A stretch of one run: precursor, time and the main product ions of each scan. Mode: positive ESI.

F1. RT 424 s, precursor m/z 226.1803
225.0668	6
226.0782	100
226.1796	12

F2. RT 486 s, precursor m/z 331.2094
330.1993	1
330.2434	16
331.2097	100
331.2444	7

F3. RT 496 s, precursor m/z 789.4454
789.4454	100

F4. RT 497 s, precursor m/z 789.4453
782.1780	1
789.4452	100

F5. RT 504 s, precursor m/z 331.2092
229.1827	1
331.2096	100

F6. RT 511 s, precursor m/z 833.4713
833.4712	100

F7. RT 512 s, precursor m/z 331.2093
330.1613	1
330.2010	1
330.2431	16
331.2095	100
331.2438	6

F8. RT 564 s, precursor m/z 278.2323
232.1337	80
246.1137	100
260.0383	89
260.1297	96

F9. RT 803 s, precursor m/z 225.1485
210.1249	1
225.1487	100

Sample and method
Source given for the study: environmental samples
Acquired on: Q Exactive
Study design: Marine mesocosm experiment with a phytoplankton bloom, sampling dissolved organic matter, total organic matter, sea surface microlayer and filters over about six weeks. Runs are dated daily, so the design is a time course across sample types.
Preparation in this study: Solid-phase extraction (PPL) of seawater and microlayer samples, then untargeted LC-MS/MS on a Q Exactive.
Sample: material: dissolved organic matter; extract: solid-phase extraction (PPL); setting: seaspray mesocosm
Study: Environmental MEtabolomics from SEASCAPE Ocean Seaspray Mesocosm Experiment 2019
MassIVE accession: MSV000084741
